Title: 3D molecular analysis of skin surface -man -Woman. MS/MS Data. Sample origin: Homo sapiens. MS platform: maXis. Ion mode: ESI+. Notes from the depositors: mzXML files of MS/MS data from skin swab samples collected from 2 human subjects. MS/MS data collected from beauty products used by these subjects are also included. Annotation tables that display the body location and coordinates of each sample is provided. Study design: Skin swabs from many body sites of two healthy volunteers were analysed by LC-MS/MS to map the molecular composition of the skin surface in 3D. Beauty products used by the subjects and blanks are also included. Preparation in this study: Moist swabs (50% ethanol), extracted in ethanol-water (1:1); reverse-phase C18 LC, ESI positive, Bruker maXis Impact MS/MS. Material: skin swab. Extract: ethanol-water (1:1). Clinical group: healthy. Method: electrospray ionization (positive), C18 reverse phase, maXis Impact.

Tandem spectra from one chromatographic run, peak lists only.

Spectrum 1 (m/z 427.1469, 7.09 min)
197.2203=574; 217.1122=737; 233.1707=377; 261.8355=459; 266.0739=639; 281.9530=721; 301.8981=606; 311.2991=623; 312.2616=704; 339.1223=541; 355.3219=557; 358.1371=541; 376.8279=541; 385.1985=590; 398.1115=672; 424.4368=524; 425.2941=508; 425.3568=999

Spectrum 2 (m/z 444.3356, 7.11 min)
127.9551=363; 170.1242=434; 228.2350=515; 237.9259=363; 293.1830=394; 302.6801=394; 311.2938=999; 325.3111=394; 333.0665=464; 333.9459=424; 411.3909=434; 427.2047=394; 441.1405=444; 441.2534=454; 441.7510=656; 442.3786=535; 442.4790=373; 444.3411=938

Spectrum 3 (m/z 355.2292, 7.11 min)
119.0663=603; 119.0923=827; 129.0740=862; 147.0882=672; 176.9104=603; 216.9217=706; 230.8852=655; 275.8813=775; 291.2135=758; 295.1866=586; 303.2966=586; 307.0301=689; 308.9439=689; 313.2893=689; 321.3144=620; 331.3091=999; 333.3098=741; 346.6505=810

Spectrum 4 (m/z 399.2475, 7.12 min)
108.0223=326; 113.9652=307; 122.0442=356; 175.0098=326; 286.2901=386; 309.8890=346; 311.2933=999; 312.2936=297; 313.3069=346; 313.9130=405; 337.2049=326; 355.0445=316; 355.9074=307; 375.6661=297; 392.3121=505; 394.9929=425; 397.2108=554; 397.3275=514

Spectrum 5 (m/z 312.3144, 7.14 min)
86.9908=829; 109.1066=728; 133.9826=694; 191.9655=694; 214.9826=999; 233.2282=643; 244.9351=423; 268.0835=643; 269.9799=643; 285.2705=694; 293.2543=609; 300.3267=372

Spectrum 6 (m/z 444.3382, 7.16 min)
101.0087=240; 135.0117=244; 197.1389=279; 241.1748=196; 243.9362=227; 269.1988=214; 311.2386=266; 311.2940=999; 312.2961=201; 317.2177=188; 325.3014=188; 348.9731=166; 353.2051=179; 396.9999=240; 398.2340=179; 436.7079=179; 441.2700=201; 442.3945=332

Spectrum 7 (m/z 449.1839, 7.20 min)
133.0857=130; 196.9769=159; 206.9047=133; 210.8737=162; 235.0763=116; 238.9979=145; 259.1180=127; 355.7791=191; 356.7895=122; 369.3000=999; 370.3058=220; 407.1549=142; 419.1558=148; 446.3503=122; 446.4133=162; 447.2125=211; 447.3169=125; 447.4146=133

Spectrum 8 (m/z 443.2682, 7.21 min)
133.9872=275; 174.1157=347; 209.1292=340; 211.7996=326; 229.1948=282; 294.6907=398; 311.2942=413; 312.3046=384; 312.8488=391; 357.1470=326; 359.8070=282; 367.2549=326; 385.1552=290; 407.7056=304; 408.4131=326; 409.4352=347; 437.8110=297; 441.2570=999

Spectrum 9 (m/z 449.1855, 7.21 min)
75.0056=165; 135.0072=153; 236.8372=153; 267.8360=113; 311.2599=120; 324.2386=98; 342.2331=138; 369.2953=999; 370.2853=110; 370.3240=129; 371.3046=113; 403.9293=107; 429.3416=184; 439.2696=104; 446.2288=98; 446.3549=159; 447.2003=107; 447.2697=291

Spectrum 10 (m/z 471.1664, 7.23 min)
135.0003=799; 140.0760=962; 185.1156=817; 264.9616=508; 292.8763=962; 295.1111=744; 319.1419=708; 348.8620=617; 357.2825=581; 367.2741=744; 385.1827=581; 392.1817=726; 402.8942=726; 405.3064=617; 454.3873=545; 468.2953=545; 468.5537=526; 469.3122=999

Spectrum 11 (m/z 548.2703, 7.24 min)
107.0853=623; 165.0877=545; 275.2204=467; 283.8473=545; 307.2147=597; 311.3056=649; 337.1151=493; 351.8007=467; 371.9530=649; 393.2425=649; 471.2109=467; 494.8572=584; 517.7321=571; 528.3589=701; 537.3716=623; 545.3477=506; 545.8685=636; 546.3754=999

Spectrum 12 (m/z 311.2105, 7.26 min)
104.1101=887; 132.0936=822; 132.1530=226; 217.1295=532; 271.2598=596; 290.8566=790; 309.1394=999; 309.3353=564

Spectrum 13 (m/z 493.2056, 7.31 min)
135.0048=200; 137.0122=166; 147.1024=179; 220.0598=166; 243.1350=183; 346.1091=166; 373.1664=187; 378.3392=179; 395.2177=272; 410.8696=179; 413.3217=999; 460.2919=208; 460.8141=234; 461.3138=174; 469.2643=247; 479.3927=162; 490.2899=179; 490.7924=174

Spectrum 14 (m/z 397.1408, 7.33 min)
144.9864=483; 149.0155=441; 199.0381=308; 202.9369=175; 227.0609=283; 247.7900=424; 266.0901=433; 275.1808=474; 288.0941=233; 311.2971=999; 332.9391=375; 351.7635=416; 353.2905=375; 379.3080=233; 395.1944=333; 395.2498=341; 395.3170=316; 395.3628=650

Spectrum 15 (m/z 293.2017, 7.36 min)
105.0748=131; 133.0768=169; 133.8860=140; 136.1125=182; 142.1302=220; 150.1326=241; 150.9335=207; 158.9684=140; 160.1343=999; 161.0703=174; 219.2138=127; 230.0092=165; 247.1859=207; 252.9730=182; 273.2171=119; 273.2599=123; 273.3092=169; 275.2899=258

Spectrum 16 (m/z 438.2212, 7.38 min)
107.9727=999; 223.8134=646; 242.0631=627; 247.0703=744; 252.1888=764; 259.8912=685; 284.9853=842; 294.1381=881; 297.2348=901; 354.1491=725; 397.1952=646; 400.3345=881; 419.3320=803; 435.2589=881; 435.3009=822; 436.1935=783; 436.3058=725; 436.3640=822

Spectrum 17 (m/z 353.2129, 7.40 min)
156.8379=485; 185.9235=327; 186.1759=373; 205.7846=495; 289.2507=420; 295.1969=355; 295.2687=495; 305.1467=299; 313.1766=317; 313.2788=579; 314.2834=364; 318.3109=411; 331.3070=999; 335.1945=513; 338.3423=504; 350.7456=289; 351.2623=467; 351.2760=280

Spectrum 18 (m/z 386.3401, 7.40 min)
128.0632=182; 137.0288=243; 147.1776=210; 214.8924=315; 258.2383=237; 291.3257=237; 294.8107=281; 318.1725=237; 322.8573=270; 330.6558=292; 333.3535=193; 338.3468=359; 338.3950=254; 339.3974=254; 350.3618=243; 351.3869=237; 368.3896=999; 369.3985=259

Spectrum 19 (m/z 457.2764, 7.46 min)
132.9882=999; 134.9888=895; 212.8843=758; 216.9451=895; 218.0985=689; 281.2384=741; 313.2822=603; 339.3276=551; 340.2299=895; 351.7002=672; 356.9932=758; 369.0422=844; 416.2079=551; 423.2651=672; 445.1788=827; 455.1769=568; 455.3386=620; 457.2704=844

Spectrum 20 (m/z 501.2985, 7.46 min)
129.9935=723; 210.9203=637; 247.0232=844; 273.1545=879; 277.2148=637; 289.2979=637; 364.0930=551; 382.2982=689; 408.9123=723; 438.1904=706; 443.2579=809; 457.9066=879; 460.2987=827; 465.7239=793; 467.7445=672; 497.8235=999; 497.9344=569; 499.3805=586

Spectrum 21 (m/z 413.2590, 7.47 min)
111.0043=430; 120.9432=526; 185.1321=483; 304.2505=387; 308.9406=634; 345.2257=580; 353.2621=430; 366.9047=408; 369.1074=483; 372.2567=537; 378.2162=387; 387.2402=311; 397.3538=419; 411.0884=333; 411.2895=376; 411.3114=419; 411.3409=999; 411.3830=376

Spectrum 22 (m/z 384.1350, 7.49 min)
118.9687=709; 272.0664=741; 272.1131=902; 273.0725=580; 300.9516=677; 319.0783=999; 322.3213=677; 323.2544=564; 325.2791=838; 338.3340=790; 339.3462=677; 349.8257=677; 366.3141=838; 368.3911=612; 369.4111=886; 382.2790=580; 382.3141=596; 382.3958=612

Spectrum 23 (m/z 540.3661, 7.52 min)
100.9129=522; 154.9446=716; 178.1060=507; 237.1223=537; 270.9782=567; 274.1057=596; 275.0818=626; 283.1671=567; 288.1888=716; 327.2053=507; 401.1945=656; 426.8672=537; 433.4792=671; 494.8485=582; 503.8175=611; 520.3210=551; 523.4241=999; 524.4098=507

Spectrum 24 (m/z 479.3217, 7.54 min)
91.0612=390; 133.0850=409; 157.0649=418; 202.7699=399; 227.9286=363; 239.1594=427; 276.9269=336; 283.1783=999; 285.1836=327; 292.1177=309; 297.8184=436; 363.9187=509; 413.3349=399; 419.2751=536; 441.2537=309; 453.2180=354; 476.3184=327; 477.2787=409

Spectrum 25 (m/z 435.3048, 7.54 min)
76.9885=293; 133.0880=314; 156.9876=371; 177.1091=357; 178.1169=321; 212.9512=200; 221.1421=342; 239.1538=999; 240.1567=300; 261.1567=214; 265.1791=235; 285.2846=235; 340.3000=235; 367.0840=228; 397.3499=221; 419.2425=243; 432.3121=307; 433.2146=221

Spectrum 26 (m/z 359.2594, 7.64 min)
98.1061=168; 151.1510=361; 153.1613=193; 169.1936=284; 183.1176=239; 267.2661=812; 268.2666=406; 309.1396=445; 315.8019=39; 316.1521=180; 322.8677=322; 324.8230=232; 341.3059=999; 342.3094=458; 343.2057=187; 357.3164=239

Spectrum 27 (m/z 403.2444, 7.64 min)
129.0603=217; 132.9894=308; 171.1392=999; 172.1524=268; 174.9360=188; 184.9262=126; 199.1504=285; 268.9543=223; 290.9587=257; 294.9334=223; 368.3198=154; 387.2319=154; 401.2224=154; 401.3846=485

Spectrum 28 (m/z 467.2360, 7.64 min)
95.0865=999; 135.0073=704; 136.0149=671; 181.1223=638; 218.9515=557; 307.1555=573; 318.6551=720; 369.9064=524; 381.7068=540; 396.8774=606; 399.1324=524; 407.9991=573; 427.2701=540; 428.2950=671; 436.7417=655; 451.4102=606; 456.8084=753; 465.2077=638

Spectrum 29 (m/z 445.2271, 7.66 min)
116.0565=616; 135.0005=451; 140.9063=547; 185.8964=588; 250.7970=506; 295.9187=479; 297.1318=493; 324.2318=424; 362.3296=671; 363.3341=643; 364.3400=547; 381.2952=643; 403.2662=547; 419.8903=520; 427.2850=465; 442.1778=520; 443.2638=999; 443.3225=985

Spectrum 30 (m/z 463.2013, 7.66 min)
132.9987=439; 166.0942=401; 171.1380=318; 237.1071=265; 374.9684=295; 383.3094=999; 383.3691=424; 384.3206=659; 385.3080=348; 396.7866=325; 425.5159=394; 428.2418=250; 439.2326=340; 443.6771=484; 456.8003=242; 460.4184=295; 461.0847=310; 463.2066=288
